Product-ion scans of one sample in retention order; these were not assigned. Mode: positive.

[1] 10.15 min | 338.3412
VS (above 70% of base peak): 224.1271 | S (30-70%): 336.2534 | M (10-30%): 195.0885	225.1292 | W (below 10%): 141.1508	142.1213	150.0922	152.1079	196.0972	205.1943	294.1696	311.1518	311.2006	336.1992

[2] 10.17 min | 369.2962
VS (above 70% of base peak): 369.2965 | W (below 10%): 105.0381	135.1216	141.0913	145.1036	186.0828	189.0508	256.1177	269.1602	306.1205	306.1675	367.2462

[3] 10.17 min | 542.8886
VS (above 70% of base peak): 157.1227 | S (30-70%): 183.0642	256.2634	258.1379	311.2944	371.2469	540.5350 | M (10-30%): 175.1352	215.1676	411.2688	429.2845	432.2296	482.3896	487.3184

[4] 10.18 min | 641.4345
VS (above 70% of base peak): 641.4341 | S (30-70%): 280.1514 | M (10-30%): 175.1322	233.1738	234.1487	283.2630	389.2510	447.2935	477.3164	505.3309	506.3347	563.3691	639.4151 | W (below 10%): 117.0908

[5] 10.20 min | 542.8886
VS (above 70% of base peak): 157.1216 | S (30-70%): 215.1660	370.2624	482.3798	540.5375 | M (10-30%): 109.1022	117.0907	156.0646	240.1252	258.1335	293.1735	311.2937	371.2491	429.2838

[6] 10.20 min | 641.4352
VS (above 70% of base peak): 641.4389 | S (30-70%): 280.1527	447.2917 | M (10-30%): 117.0913	175.1317	233.1772	283.2560	298.1645	331.2064	389.2509	477.3148	505.3423	563.3774 | W (below 10%): 503.3127

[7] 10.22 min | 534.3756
VS (above 70% of base peak): 282.2786 | S (30-70%): 157.1241	215.1636	403.2021	429.2827	459.2639 | M (10-30%): 281.2959	299.3005	371.2457	404.2089	406.1923	469.3094	515.3328	531.4376

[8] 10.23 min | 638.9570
VS (above 70% of base peak): 175.1321	280.1535	389.2478 | S (30-70%): 117.0916	124.0874	233.1731	298.1622	313.1989	331.2057	447.2952	448.2935	477.3143	505.3305	621.4148

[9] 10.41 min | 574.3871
VS (above 70% of base peak): 574.3877 | M (10-30%): 157.1217 | W (below 10%): 214.0715	229.1578	239.0527	241.0728	295.1940	313.1944	371.2415	411.2763	429.2781	430.2885	571.4213	572.0305

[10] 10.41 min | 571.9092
VS (above 70% of base peak): 157.1218 | S (30-70%): 215.1651 | M (10-30%): 115.0767	117.0890	195.0648	206.1396	230.1604	233.1694	295.1860	353.2271	429.2798	545.3627	568.5605	569.4037

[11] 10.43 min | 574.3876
VS (above 70% of base peak): 574.3858 | M (10-30%): 157.1230 | W (below 10%): 97.0677	177.1189	215.1635	229.1532	239.0567	241.0720	371.2450	372.2401	411.2860	417.2266	429.2834	447.2950

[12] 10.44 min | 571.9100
VS (above 70% of base peak): 157.1234 | S (30-70%): 215.1628 | M (10-30%): 118.0869	158.1220	206.1395	228.1204	229.1557	233.1730	273.2056	371.2402	429.2877	430.2833	568.5682	569.5760

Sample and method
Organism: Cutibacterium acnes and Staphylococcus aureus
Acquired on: maXis
Sample: medium: BHI with XAD16; extract: methanol-water (4:1); method: C18 reversed phase, maXis Q-TOF, ESI positive; treatment: coculture; strain: KPA171202 and JE2; material: culture XAD16 extract; setting: anaerobic
Dataset: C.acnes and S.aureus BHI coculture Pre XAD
